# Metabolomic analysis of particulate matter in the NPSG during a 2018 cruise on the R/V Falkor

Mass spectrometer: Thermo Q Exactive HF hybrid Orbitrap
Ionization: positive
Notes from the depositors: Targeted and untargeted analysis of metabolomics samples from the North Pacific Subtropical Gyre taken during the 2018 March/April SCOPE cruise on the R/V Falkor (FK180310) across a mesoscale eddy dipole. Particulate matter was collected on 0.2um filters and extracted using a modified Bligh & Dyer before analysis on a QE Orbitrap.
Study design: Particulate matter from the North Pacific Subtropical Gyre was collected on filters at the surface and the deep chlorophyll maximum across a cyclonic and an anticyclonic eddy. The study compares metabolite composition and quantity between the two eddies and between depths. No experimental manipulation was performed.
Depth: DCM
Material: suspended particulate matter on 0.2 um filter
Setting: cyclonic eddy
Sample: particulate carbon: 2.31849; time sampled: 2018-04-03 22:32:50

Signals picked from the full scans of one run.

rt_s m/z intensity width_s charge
10 269.035 1.2e6 59 -
10 320.207 6.8e5 72 -
10 294.191 5.4e5 57 -
10 290.196 5.4e5 60 -
10 276.181 5.3e5 59 -
10 309.041 4.8e5 44 -
10 262.165 4.7e5 84 -
10 346.223 3.9e5 60 -
10 348.238 3.5e5 54 -
10 292.212 3.1e5 53 -
11 334.223 4.5e5 57 -
11 292.176 3.6e5 424 -
12 296.046 1.0e7 55 -
12 341.104 1.3e6 45 -
12 306.191 9.3e5 66 1
12 364.233 7.6e5 63 1
12 336.202 7.3e5 84 1
12 352.233 7.2e5 60 1
12 324.202 6.5e5 48 -
12 350.218 6.0e5 57 -
12 362.218 5.5e5 84 1
12 380.228 4.9e5 83 1
12 367.094 4.3e5 31 -
12 308.207 3.8e5 48 -
12 332.207 3.3e5 72 -
12 376.233 3.2e5 84 1
12 348.202 3.1e5 407 -
12 420.260 3.0e5 49 -
12 392.228 2.9e5 84 1
12 338.218 2.9e5 48 -
12 382.244 2.9e5 54 1
13 94.066 3.2e5 25 -
15 408.260 4.1e5 60 -
16 318.191 4.7e5 398 -
16 297.050 4.1e5 48 -
16 116.107 3.8e5 206 -
33 87.092 5.2e5 4 -
91 87.092 5.6e6 4 -
91 101.071 1.7e6 6 -
91 85.077 8.8e5 5 -
91 98.072 7.1e5 4 -
91 89.072 7.0e5 4 -
91 75.056 6.7e5 4 -
91 99.056 5.0e5 4 -
91 97.077 4.5e5 4 -
91 127.087 3.8e5 4 -
91 113.071 3.4e5 4 -
91 140.082 3.3e5 4 -
91 117.103 2.8e5 6 -
94 304.176 4.3e5 45 1
98 214.090 1.6e6 25 -
98 118.066 7.2e5 485 1
100 113.060 1.1e6 19 1
105 198.186 9.9e5 10 1
106 196.170 8.2e5 8 1
107 172.133 3.1e5 22 -
108 184.170 8.2e5 21 1
108 388.255 2.8e5 6 -
110 344.228 4.2e5 7 1
114 300.202 5.6e5 6 -
116 385.111 1.5e6 6 1
117 188.958 2.5e6 5 1
117 397.912 2.1e6 5 -
117 399.912 2.0e6 5 -
117 147.931 8.9e5 5 -
117 239.149 8.8e5 5 1
117 149.931 8.1e5 5 -
117 256.176 3.7e5 5 -
117 106.905 3.3e5 5 -
117 167.107 3.2e5 479 -
117 108.905 2.9e5 6 -
120 100.076 1.3e6 429 1
120 109.102 6.0e5 480 1
120 135.102 4.5e5 309 -
122 195.123 2.2e6 6 1
122 169.086 1.3e6 485 -
122 87.092 1.1e6 4 -
122 114.092 8.5e5 22 -
122 109.065 6.5e5 481 -
122 115.076 6.3e5 480 -
122 155.107 3.6e5 484 -
122 212.149 3.3e5 6 -
123 138.092 5.5e6 131 1
123 97.065 1.4e6 486 -
123 95.086 8.7e5 482 -
123 183.102 7.6e5 478 1
123 227.128 6.3e5 482 1
123 141.091 3.9e5 489 -
123 127.076 3.4e5 302 -
123 165.091 3.1e5 451 -
123 308.171 2.8e5 35 -
124 239.139 6.3e5 11 1
124 202.180 5.3e5 11 -
124 185.081 3.0e5 18 -
126 152.071 1.5e6 23 1
129 151.097 1.3e6 21 1
129 168.123 5.3e5 20 -
135 124.076 3.8e5 164 -
135 124.041 3.6e5 60 -
148 87.092 7.8e5 4 -
148 111.092 6.2e5 4 -
148 97.077 4.3e5 23 -
149 123.056 4.5e5 23 -
152 130.087 5.2e5 55 -
171 188.128 3.0e5 110 -
179 87.092 3.8e6 5 -
179 111.092 6.2e5 4 -
179 98.072 5.4e5 4 -
179 140.082 3.7e5 5 -
179 113.108 3.6e5 4 -
179 89.072 3.2e5 4 -
179 127.087 3.1e5 4 -
180 233.915 6.3e6 17 1
180 353.936 2.8e6 25 -
180 355.935 1.2e6 25 1
180 237.911 1.2e6 17 1
180 324.846 1.0e6 14 -
180 326.844 4.0e5 14 -
180 442.869 3.9e5 17 -
180 444.868 3.1e5 19 -
181 144.982 1.4e7 23 1
181 322.848 7.6e5 12 -
183 103.956 4.2e5 22 -
189 121.040 5.2e5 21 -
189 139.050 3.7e5 19 -
190 171.085 2.3e6 16 1
191 153.074 1.7e6 16 1
194 150.113 6.1e5 22 -
202 87.092 2.4e6 4 -
202 101.071 3.8e5 6 -
202 85.077 3.1e5 8 -
211 92.038 1.0e6 543 1
211 268.104 3.5e5 16 -
217 123.081 2.9e6 495 -
217 111.081 1.1e6 499 -
217 338.342 1.1e6 437 -
217 282.279 4.3e5 437 1
217 181.123 3.3e5 485 -
223 265.004 7.2e5 399 -
225 139.053 3.3e5 5 -
228 138.056 3.4e7 15 1
228 136.062 1.9e6 16 1
228 388.037 6.1e5 15 -
228 137.059 4.8e5 18 -
229 139.053 4.2e5 12 -
239 87.092 3.6e6 4 -
239 98.072 7.1e5 4 -
239 114.067 6.9e5 14 -
239 75.056 6.5e5 4 -
239 89.072 5.8e5 4 -
239 111.092 5.5e5 4 -
239 99.056 4.4e5 4 -
239 97.077 4.0e5 4 -
239 140.082 3.9e5 4 -
239 127.087 3.5e5 4 -
239 113.071 3.2e5 5 -
250 137.046 3.7e5 21 -
259 120.081 2.8e5 22 -
261 166.087 3.8e5 30 -
264 179.107 3.9e5 486 -
264 154.053 3.6e5 13 -
287 87.092 1.1e6 4 -
287 111.092 7.7e5 4 -
287 97.077 5.7e5 4 -
287 109.076 4.4e5 4 -
287 113.108 4.0e5 4 -
287 98.072 3.6e5 4 -
287 290.160 3.6e5 471 -
287 140.082 3.0e5 4 -
288 61.040 1.1e6 308 -
288 112.051 9.1e5 18 -
288 125.060 2.9e5 496 -
289 137.046 1.3e6 19 1
293 272.970 3.2e5 387 -
297 121.102 6.3e5 482 -
297 87.092 5.3e5 4 -
301 144.102 1.2e6 20 1
306 132.102 2.7e6 23 1
307 130.159 5.6e6 19 1
311 76.076 1.5e7 19 1
313 157.097 4.2e5 21 -
323 233.090 4.6e5 11 -
323 127.073 4.3e5 18 -
323 139.030 3.0e5 16 -
323 123.117 2.9e5 422 -
324 117.049 1.1e7 15 1
324 116.052 2.9e5 15 -
325 112.051 9.4e5 17 -
325 184.064 5.2e5 15 -
325 99.045 5.0e5 482 -
326 90.092 7.3e5 14 -
330 334.186 5.1e5 451 -
330 153.091 4.4e5 497 -
330 125.096 3.3e5 493 -
331 182.015 1.1e6 20 1
332 171.102 4.1e5 482 -
332 127.076 3.4e5 183 -
332 339.346 2.9e5 402 -
333 180.008 6.6e5 18 -
333 139.076 6.0e5 490 -
333 211.133 4.6e5 482 -
333 248.150 3.5e5 488 -
334 181.012 3.4e7 20 -
334 312.041 1.2e6 332 -
334 179.005 9.3e5 20 -
334 137.096 5.6e5 485 1
334 322.186 3.3e5 448 1
335 278.160 4.1e5 471 -
335 204.123 3.3e5 44 -
341 141.066 3.3e5 17 -
342 83.061 1.9e6 538 -
344 118.087 1.3e8 20 1
344 124.100 2.4e7 20 -
344 133.099 4.9e5 20 -
344 119.084 4.5e5 19 -
344 123.100 4.2e5 112 -
344 378.213 3.0e5 450 -
345 123.097 5.6e5 20 -
357 137.046 3.2e5 24 -
358 136.051 2.9e5 22 -
361 153.077 1.1e6 24 -
371 160.097 5.4e5 21 -
379 138.055 3.8e6 19 1
395 185.092 3.5e5 18 -
395 158.081 3.0e5 26 -
397 175.108 6.1e5 23 1
397 170.118 4.2e5 35 1
399 168.066 5.7e5 301 -
400 174.039 3.5e6 20 1
401 162.113 2.8e6 18 -
401 139.050 4.2e5 33 -
402 328.086 4.3e5 14 -
402 135.030 3.1e5 15 -
403 152.057 2.5e7 17 1
403 155.054 8.1e6 16 1
403 325.088 6.8e5 14 1
403 213.109 4.4e5 17 -
404 177.036 1.1e6 20 -
404 153.054 5.4e5 20 -
408 146.118 2.8e5 17 -
408 148.097 1.7e6 18 1
408 236.150 6.6e5 19 -
409 62.061 4.3e6 406 -
413 180.102 5.6e5 19 -
413 173.092 5.0e5 18 -
415 121.032 3.3e6 15 1
416 165.058 3.9e5 16 -
418 160.097 1.7e6 18 1
424 122.082 2.1e6 17 1
424 80.132 3.6e5 17 -
425 126.137 8.7e5 18 1
427 198.124 3.8e5 15 -
428 104.071 1.1e6 380 -
437 118.087 1.5e7 4 1
437 111.092 1.8e6 4 -
437 87.092 1.7e6 4 -
437 97.077 1.2e6 4 -
437 171.113 1.1e6 174 1
437 138.055 1.0e6 4 -
437 109.077 8.9e5 4 -
437 113.108 8.8e5 4 -
437 129.103 7.6e5 4 -
437 140.082 6.9e5 5 -
437 162.113 6.5e5 4 -
437 127.087 6.3e5 4 -
437 98.072 6.0e5 4 -
437 101.072 5.2e5 5 -
437 113.071 4.6e5 5 -
437 95.061 4.5e5 4 -
437 126.067 4.5e5 4 -
437 367.095 4.2e5 4 -
437 112.076 4.0e5 486 -
437 110.072 3.8e5 4 -
437 122.072 3.5e5 6 -
439 155.082 6.4e6 16 1
445 181.128 3.6e5 26 -
447 116.071 2.3e6 17 1
448 122.109 1.0e6 15 -
449 194.118 3.0e5 112 -
450 123.115 4.2e6 15 1
451 77.110 3.8e5 16 -
452 227.981 5.4e5 34 -
452 225.983 5.1e5 34 -
463 144.102 1.6e6 16 1
463 106.087 5.1e5 18 -
464 118.087 8.2e6 4 1
464 87.092 5.4e6 4 -
464 101.071 1.3e6 6 -
464 103.087 9.4e5 6 -
464 111.092 7.5e5 4 -
464 85.077 7.4e5 6 -
464 75.056 6.3e5 4 -
464 89.072 5.9e5 4 -
464 98.072 5.6e5 4 -
464 126.103 5.4e5 6 -
464 99.056 5.3e5 4 -
464 152.057 5.2e5 4 -
464 97.077 5.2e5 4 -
464 97.992 4.8e5 120 -
464 127.087 4.5e5 4 -
464 138.055 4.1e5 4 -
464 113.108 3.8e5 4 -
464 309.041 3.1e5 6 -
464 140.082 3.1e5 4 -
464 113.071 3.1e5 5 -
465 124.041 7.0e5 125 -
466 123.041 5.3e6 129 1
466 164.067 2.5e6 127 -
466 141.051 9.1e5 119 -
466 139.018 5.8e5 117 -
469 82.014 3.2e5 99 -
470 125.038 7.7e5 126 -
472 166.065 3.5e5 129 -
473 143.082 1.5e6 16 1
473 123.100 3.2e5 279 -
474 250.988 9.7e6 396 -
474 268.015 7.0e5 391 -
474 166.086 2.9e5 20 -
475 132.102 1.1e7 16 1
481 160.097 5.1e5 24 -
491 162.113 1.6e6 22 1
492 135.048 6.8e7 17 1
492 136.047 5.1e5 16 -
493 63.027 2.9e5 16 -
498 179.074 3.1e5 19 -
498 757.018 3.0e5 43 -
498 129.066 3.4e6 15 1
498 212.095 3.3e6 76 -
498 146.118 1.4e6 19 1
517 236.149 5.4e5 18 1
523 101.108 3.5e5 11 -
531 165.133 5.9e5 22 1
533 87.092 3.6e5 4 -
534 148.106 2.9e6 21 1
538 135.048 8.1e5 4 -
538 87.092 4.6e5 4 -
541 74.097 1.4e7 8 1
541 176.128 4.8e5 17 -
547 181.038 4.9e5 51 -
547 116.119 3.3e5 9 -
551 556.055 4.3e5 34 -
552 446.054 2.2e6 48 -
552 445.055 3.7e5 36 -
552 419.552 3.4e5 29 -
553 711.070 1.1e7 49 -
553 715.064 1.0e7 48 1
553 719.059 2.3e6 49 1
553 179.041 1.4e6 54 -
553 252.144 1.0e6 12 1
553 285.047 9.3e5 49 -
553 393.051 9.0e5 53 -
553 395.048 4.7e5 49 -
553 609.057 2.8e5 38 1
554 104.107 1.1e7 6 1
554 553.059 1.4e6 35 -
554 554.058 1.2e6 34 -
554 269.125 6.1e5 7 1
554 495.063 3.7e5 44 -
554 186.160 3.3e5 7 -
554 344.042 2.8e5 54 -
555 709.073 5.2e6 52 1
555 552.061 1.4e6 34 -
555 177.044 1.4e6 54 -
555 342.045 1.1e6 56 -
555 658.067 3.9e5 35 -
555 874.074 3.8e5 30 1
555 606.062 3.3e5 30 -
555 873.076 3.2e5 30 -
555 872.077 2.9e5 29 -
556 340.048 2.8e6 56 -
556 444.057 1.8e6 47 -
556 336.053 1.7e6 56 -
556 448.051 1.4e6 47 -
556 499.057 1.4e6 35 -
556 497.060 1.0e6 42 -
556 551.062 1.0e6 33 -
556 391.054 9.2e5 50 -
556 555.056 7.3e5 35 -
556 442.060 6.8e5 44 -
556 550.064 6.1e5 34 -
556 283.050 5.6e5 50 -
556 607.061 5.3e5 32 1
556 503.051 4.9e5 36 -
556 450.048 4.9e5 48 -
556 718.059 4.6e5 45 -
556 447.052 3.1e5 36 -
556 662.061 3.0e5 35 -
557 713.067 1.3e7 49 1
557 338.050 3.4e6 56 -
557 712.069 1.6e6 35 -
557 501.054 9.7e5 43 -
557 660.064 4.0e5 35 -
557 389.057 3.7e5 53 -
558 707.076 1.2e6 52 1
558 287.044 5.8e5 51 -
558 605.064 4.9e5 34 -
558 418.554 4.1e5 28 -
558 101.108 4.1e5 7 -
558 339.048 3.5e5 46 -
560 179.074 6.7e5 20 1
